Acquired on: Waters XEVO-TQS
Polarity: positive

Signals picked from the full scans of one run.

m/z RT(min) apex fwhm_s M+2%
174.223 3.04 8.3e6 14 -
148.863 3.04 8.2e6 18 -
97.374 3.08 2.1e7 18 -
120.557 3.08 1.6e7 10 -
111.527 3.08 1.4e7 20 -
73.934 3.08 1.3e7 86 -
139.065 3.08 1.2e7 212 -
99.359 3.08 1.2e7 12 -
158.405 3.08 1.1e7 31 -
59.267 3.08 1.1e7 10 -
59.139 3.08 1.1e7 10 -
95.516 3.08 1.1e7 39 -
88.023 3.08 1.0e7 47 -
88.279 3.08 9.9e6 24 -
72.140 3.08 9.8e6 14 -
73.677 3.08 9.7e6 10 -
115.114 3.08 9.7e6 86 -
141.883 3.08 9.2e6 29 -
82.067 3.08 9.2e6 16 -
141.307 3.08 9.1e6 31 -
116.074 3.08 9.1e6 31 -
118.316 3.08 9.0e6 12 -
160.262 3.08 9.0e6 18 -
102.113 3.08 8.8e6 20 -
146.750 3.08 8.8e6 33 -
111.463 3.11 2.1e7 18 -
138.489 3.11 2.1e7 16 -
60.420 3.11 1.9e7 10 -
56.001 3.11 1.9e7 10 -
128.434 3.11 1.5e7 16 -
55.745 3.11 1.5e7 14 -
55.809 3.11 1.5e7 10 -
119.404 3.11 1.4e7 14 -
145.533 3.11 1.4e7 80 -
55.681 3.11 1.3e7 12 -
129.331 3.11 1.3e7 45 -
83.284 3.11 1.2e7 10 -
159.942 3.11 1.2e7 41 -
84.821 3.11 1.2e7 86 -
126.385 3.11 1.1e7 84 -
171.085 3.11 1.1e7 14 -
59.203 3.11 1.1e7 10 -
127.153 3.11 1.1e7 120 -
140.346 3.11 1.0e7 10 -
73.869 3.11 1.0e7 14 -
126.833 3.11 9.9e6 24 -
87.831 3.11 9.4e6 12 -
84.757 3.11 9.2e6 51 -
162.248 3.11 8.4e6 24 -
138.937 3.14 1.1e7 100 -
219.177 3.14 1.1e7 31 -
158.854 3.25 9.9e6 12 -
301.269 3.25 6.2e6 8 -
102.177 3.25 5.8e6 8 -
278.602 3.28 2.0e7 108 -
191.898 3.35 9.5e6 35 -
55.937 3.38 1.7e7 12 -
55.809 3.38 1.6e7 20 -
55.681 3.38 1.4e7 12 -
55.616 3.38 1.3e7 10 -
131.380 3.38 1.3e7 55 -
74.254 3.38 1.2e7 12 -
59.331 3.38 1.2e7 10 -
86.486 3.38 1.2e7 31 -
117.995 3.38 1.1e7 133 -
140.922 3.38 1.0e7 159 -
279.754 3.38 9.7e6 16 -
59.523 3.42 2.2e7 14 -
111.527 3.42 1.2e7 8 -
116.138 3.42 1.1e7 33 -
98.398 3.42 1.1e7 12 -
139.001 3.42 1.1e7 192 -
59.267 3.42 1.1e7 10 -
121.326 3.42 1.1e7 18 -
73.805 3.42 1.1e7 27 -
99.999 3.42 1.1e7 20 -
158.469 3.42 1.1e7 12 -
120.621 3.42 1.0e7 18 -
137.208 3.42 9.4e6 22 -
146.366 3.42 9.3e6 22 -
143.868 3.42 9.3e6 14 -
162.184 3.42 9.2e6 27 -
142.075 3.42 9.2e6 24 -
74.318 3.42 9.1e6 8 -
85.333 3.42 9.1e6 12 -
73.741 3.42 9.1e6 22 -
109.158 3.42 8.9e6 45 -
192.346 3.42 8.9e6 35 -
135.031 3.42 8.7e6 16 -
102.241 3.42 8.4e6 31 -
127.602 3.42 8.4e6 22 -
159.238 3.42 8.2e6 22 -
138.489 3.45 2.2e7 16 -
60.420 3.45 1.9e7 10 -
120.557 3.45 1.4e7 16 -
141.371 3.45 1.3e7 18 -
155.780 3.45 1.1e7 61 -
121.390 3.45 1.1e7 10 -
142.972 3.45 1.1e7 73 -
140.282 3.45 1.1e7 92 -
83.668 3.45 1.1e7 137 -
176.721 3.45 1.1e7 57 -
160.262 3.45 1.1e7 82 -
115.178 3.45 1.1e7 14 -
143.292 3.45 1.0e7 37 -
117.611 3.45 1.0e7 8 -
118.252 3.45 9.9e6 147 -
160.070 3.45 9.6e6 22 -
147.326 3.45 9.6e6 108 -
130.612 3.45 9.5e6 31 -
127.282 3.45 9.4e6 14 -
59.011 3.45 9.3e6 10 -
145.853 3.45 9.2e6 16 -
145.597 3.45 9.2e6 35 -
125.104 3.45 9.1e6 33 -
141.947 3.45 9.0e6 29 -
162.056 3.45 8.8e6 29 -
87.895 3.45 8.4e6 24 -
146.110 3.45 8.3e6 18 -
61.381 3.48 1.8e7 12 -
56.065 3.48 1.7e7 12 -
56.193 3.48 1.6e7 12 -
56.129 3.48 1.6e7 12 -
87.511 3.48 1.3e7 14 -
56.321 3.48 1.2e7 10 -
160.134 3.48 1.2e7 92 -
192.282 3.48 1.2e7 39 -
142.908 3.48 1.2e7 29 -
192.218 3.48 1.1e7 116 -
114.986 3.48 1.1e7 206 -
125.232 3.48 1.1e7 12 -
144.124 3.48 1.1e7 29 -
73.998 3.48 1.0e7 16 -
142.267 3.48 1.0e7 55 -
160.198 3.48 9.9e6 14 -
142.780 3.48 9.9e6 18 -
125.040 3.48 9.8e6 35 -
88.215 3.48 9.6e6 31 -
161.992 3.48 9.3e6 12 -
145.918 3.48 9.0e6 45 -
144.060 3.48 9.0e6 24 -
162.120 3.48 8.9e6 16 -
140.986 3.52 1.0e7 102 -
95.196 3.52 9.5e6 18 -
283.148 3.59 7.6e6 8 -
278.538 3.62 9.1e6 12 -
160.006 3.72 1.1e7 37 -
59.459 3.76 1.5e7 10 -
85.013 3.76 1.3e7 133 -
128.947 3.76 1.3e7 367 -
100.064 3.76 1.2e7 163 -
171.341 3.76 1.2e7 77 -
118.188 3.76 1.1e7 86 -
100.192 3.76 1.1e7 98 -
139.770 3.76 1.0e7 37 -
125.745 3.76 9.7e6 35 -
114.153 3.76 8.7e6 27 -
97.374 3.79 2.1e7 14 -
60.484 3.79 1.8e7 37 -
120.557 3.79 1.7e7 35 -
56.257 3.79 1.5e7 10 -
55.745 3.79 1.5e7 14 -
83.348 3.79 1.3e7 8 -
73.998 3.79 1.2e7 33 -
73.869 3.79 1.2e7 41 -
97.438 3.79 1.1e7 12 -
121.326 3.79 1.1e7 16 -
147.262 3.79 1.1e7 147 -
59.331 3.79 1.1e7 8 -
155.844 3.79 1.1e7 145 -
161.607 3.79 1.1e7 10 -
125.873 3.79 1.1e7 188 -
141.114 3.79 1.1e7 67 -
155.908 3.79 1.0e7 131 -
133.430 3.79 1.0e7 10 -
159.110 3.79 1.0e7 47 -
177.425 3.79 9.9e6 37 -
85.269 3.79 9.7e6 14 -
129.331 3.79 9.7e6 51 -
125.809 3.79 9.3e6 61 -
138.745 3.79 9.0e6 37 -
145.661 3.79 8.9e6 16 -
117.739 3.79 8.8e6 29 -
56.385 3.79 8.6e6 10 -
162.312 3.79 8.4e6 18 -
145.405 3.82 2.2e7 16 -
119.404 3.82 1.5e7 16 -
146.238 3.82 1.3e7 16 -
85.205 3.82 1.2e7 57 -
145.982 3.82 1.2e7 122 -
158.405 3.82 1.2e7 35 -
85.141 3.82 1.2e7 29 -
129.779 3.82 1.1e7 128 -
143.164 3.82 1.1e7 373 -
115.306 3.82 1.1e7 22 -
115.178 3.82 1.1e7 12 -
113.448 3.82 1.0e7 10 -
115.946 3.82 1.0e7 24 -
99.359 3.82 1.0e7 51 -
125.168 3.82 1.0e7 20 -
